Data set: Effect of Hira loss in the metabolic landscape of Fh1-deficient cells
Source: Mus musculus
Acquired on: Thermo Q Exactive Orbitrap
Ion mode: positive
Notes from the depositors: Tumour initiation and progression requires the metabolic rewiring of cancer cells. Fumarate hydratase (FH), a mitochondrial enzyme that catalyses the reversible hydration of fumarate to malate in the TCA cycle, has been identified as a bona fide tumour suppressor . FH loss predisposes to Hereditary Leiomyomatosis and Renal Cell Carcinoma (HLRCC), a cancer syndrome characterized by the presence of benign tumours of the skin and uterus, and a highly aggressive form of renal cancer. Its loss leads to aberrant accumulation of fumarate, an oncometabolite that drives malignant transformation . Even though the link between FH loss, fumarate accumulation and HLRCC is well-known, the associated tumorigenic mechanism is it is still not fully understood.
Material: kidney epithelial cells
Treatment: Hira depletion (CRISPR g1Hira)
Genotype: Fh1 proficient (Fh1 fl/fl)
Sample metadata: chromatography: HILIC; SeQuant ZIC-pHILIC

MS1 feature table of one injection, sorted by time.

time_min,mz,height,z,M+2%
0.28,98.983,2.2e5,-,-
0.40,212.117,2.9e5,-,-
0.56,656.251,9.0e5,-,-
0.67,446.167,5.8e5,-,-
0.67,657.254,2.8e5,-,-
0.81,79.021,1.9e6,-,-
0.89,79.021,1.8e6,-,-
0.93,212.112,2.8e5,-,-
0.93,339.620,2.4e5,-,-
0.99,125.071,2.6e6,-,-
0.99,212.078,3.0e5,-,-
1.03,79.021,2.0e6,-,-
1.05,291.101,4.7e5,-,-
1.11,79.021,2.2e6,-,-
1.15,405.199,5.9e5,-,-
1.15,212.112,2.4e5,-,-
1.16,423.182,2.6e6,1,9
1.16,235.080,4.9e5,-,-
1.18,144.982,2.0e6,-,-
1.18,315.158,1.2e6,1,-
1.18,212.081,5.1e5,-,-
1.20,486.280,2.7e5,-,-
1.24,520.354,2.2e6,1,-
1.24,311.257,3.2e5,-,-
1.26,492.323,1.9e6,1,-
1.26,339.289,6.0e5,-,-
1.26,788.541,5.9e5,-,-
1.26,762.529,4.8e5,-,-
1.26,475.296,4.4e5,-,-
1.26,838.556,3.0e5,-,-
1.26,812.542,2.8e5,-,-
1.28,494.347,1.1e6,1,-
1.28,785.505,7.2e5,2,-
1.28,81.169,5.0e5,-,-
1.28,876.555,4.2e5,-,-
1.28,878.573,4.1e5,-,-
1.28,491.348,4.1e5,-,-
1.28,536.503,3.9e5,-,-
1.28,857.586,3.8e5,-,-
1.28,81.504,3.8e5,-,-
1.28,760.510,3.8e5,-,-
1.28,880.586,3.4e5,-,-
1.28,741.525,3.3e5,-,-
1.28,389.253,3.2e5,-,-
1.28,836.542,3.0e5,-,-
1.28,811.049,2.2e5,-,-
1.30,422.326,2.7e6,1,-
1.30,167.034,1.6e6,-,-
1.30,464.373,1.1e6,-,-
1.30,121.028,1.1e6,-,-
1.30,618.399,1.1e6,1,-
1.30,766.534,1.0e6,1,-
1.30,113.132,9.6e5,-,-
1.30,697.451,9.6e5,2,-
1.30,719.465,9.6e5,2,-
1.30,748.523,9.1e5,1,-
1.30,449.337,8.7e5,-,-
1.30,261.148,7.9e5,-,-
1.30,653.426,7.6e5,2,-
1.30,631.413,6.8e5,2,-
1.30,724.526,6.3e5,1,-
1.30,678.477,6.3e5,1,79
1.30,854.569,5.6e5,1,-
1.30,561.389,5.3e5,-,-
1.30,689.455,5.0e5,-,-
1.30,609.399,5.0e5,-,-
1.30,763.491,4.9e5,2,-
1.30,690.457,4.4e5,-,-
1.30,71.086,4.4e5,-,-
1.30,807.518,4.1e5,2,-
1.30,587.388,4.0e5,-,-
1.30,688.490,3.9e5,-,-
1.30,464.337,3.7e5,-,-
1.30,109.084,3.2e5,-,-
1.30,755.494,2.7e5,-,-
1.30,403.232,2.7e5,-,-
1.32,778.537,1.9e6,1,-
1.32,97.819,1.8e6,-,-
1.32,798.588,1.8e6,1,-
1.32,768.552,1.0e6,-,-
1.32,675.438,9.8e5,2,-
1.32,71.085,9.0e5,-,-
1.32,750.540,8.5e5,1,-
1.32,84.396,8.5e5,-,-
1.32,741.478,8.3e5,2,-
1.32,71.084,8.1e5,-,-
1.32,425.362,6.3e5,-,-
1.32,413.266,5.8e5,-,-
1.32,78.279,5.7e5,-,-
1.32,722.506,5.4e5,-,-
1.32,764.522,5.3e5,1,-
1.32,98.070,5.2e5,-,-
1.32,89.618,4.5e5,-,-
1.32,502.316,4.4e5,-,-
1.32,738.505,4.0e5,-,-
1.32,478.352,4.0e5,-,-
1.32,84.060,3.7e5,-,-
1.32,814.556,3.2e5,-,-
1.32,700.571,3.1e5,-,-
1.32,714.504,3.0e5,-,-
1.34,804.553,2.1e6,1,-
1.34,546.400,2.0e6,1,-
1.34,590.426,1.4e6,1,-
1.34,790.572,1.4e6,1,-
1.34,836.613,1.4e6,-,-
1.34,81.170,1.4e6,-,-
1.34,770.566,1.1e6,1,-
1.34,856.583,8.4e5,-,-
1.34,830.569,8.0e5,1,-
1.34,752.519,6.4e5,1,-
1.34,740.521,6.3e5,-,-
1.34,819.606,6.1e5,-,-
1.34,526.431,5.8e5,-,-
1.34,89.842,5.2e5,-,-
1.34,407.278,4.8e5,-,-
1.34,858.597,4.7e5,-,-
1.34,570.457,4.2e5,-,-
1.34,726.504,3.4e5,-,-
1.34,86.727,3.2e5,-,-
1.34,472.363,2.7e5,-,-
1.36,414.321,2.6e6,-,-
1.36,502.373,2.5e6,1,-
1.36,702.507,2.4e6,1,-
1.36,676.491,1.1e6,-,-
1.36,796.583,1.0e6,1,-
1.36,634.452,1.0e6,1,-
1.36,740.557,9.7e5,-,-
1.36,392.185,7.4e5,-,-
1.36,752.556,7.1e5,-,-
1.36,86.951,6.6e5,-,-
1.36,438.378,6.5e5,-,-
1.36,794.566,6.3e5,1,-
1.36,394.352,5.6e5,-,-
1.36,692.521,4.9e5,-,-
1.36,726.541,4.9e5,-,-
1.36,786.522,4.7e5,-,-
1.36,790.536,3.6e5,-,-
1.36,820.582,3.5e5,-,-
1.36,182.633,3.5e5,-,-
1.36,821.622,3.3e5,-,-
1.36,424.305,3.0e5,-,-
1.36,87.062,2.8e5,-,-
1.38,716.522,1.1e6,1,-
1.38,650.396,1.1e6,2,-
1.38,672.408,1.0e6,2,-
1.38,417.357,1.0e6,1,-
1.38,462.415,4.5e5,-,-
1.38,79.840,3.4e5,-,-
1.38,184.067,3.3e5,-,-
1.40,678.506,2.7e6,1,-
1.40,84.284,2.5e6,-,-
1.40,742.573,2.5e6,1,-
1.40,770.603,2.1e6,1,-
1.40,81.505,1.4e6,-,-
1.40,84.508,1.0e6,-,-
1.40,84.396,1.0e6,-,-
1.40,818.602,8.8e5,-,-
1.40,78.279,8.4e5,-,-
1.40,328.211,8.0e5,-,-
1.40,694.421,7.7e5,2,-
1.40,742.536,7.6e5,1,-
1.40,183.136,6.7e5,-,-
1.40,764.556,6.5e5,-,-
1.40,84.283,6.3e5,-,-
1.40,716.434,5.9e5,2,-
1.40,482.405,5.9e5,-,-
1.40,81.281,5.9e5,-,-
1.40,837.617,5.7e5,-,-
1.40,738.445,5.7e5,-,-
1.40,311.186,5.3e5,-,-
1.40,87.175,5.3e5,-,-
1.40,650.438,5.3e5,-,-
1.40,769.555,5.2e5,-,-
1.40,84.620,5.2e5,-,-
1.40,189.640,4.9e5,-,-
1.40,688.526,4.4e5,-,-
1.40,432.368,4.2e5,-,-
1.40,664.526,3.9e5,-,-
1.40,344.316,3.8e5,-,-
1.40,816.587,3.7e5,-,-
1.40,648.422,3.7e5,-,-
1.40,89.953,3.3e5,-,-
1.40,87.510,3.3e5,-,-
1.42,772.583,2.3e6,1,-
1.42,675.543,1.6e6,1,-
1.42,628.382,1.4e6,2,-
1.42,518.258,1.2e6,1,-
1.42,606.369,1.2e6,2,-
1.42,406.352,1.2e6,-,-
1.42,184.073,9.9e5,-,-
1.42,370.295,9.6e5,-,-
1.42,243.183,9.4e5,-,-
1.42,81.393,9.0e5,-,-
1.42,419.373,8.7e5,-,-
1.42,87.399,7.4e5,-,-
1.42,820.618,7.1e5,-,-
1.42,415.323,6.9e5,-,-
1.42,714.542,5.8e5,1,-
1.42,677.494,5.4e5,-,-
1.42,690.506,5.3e5,-,-
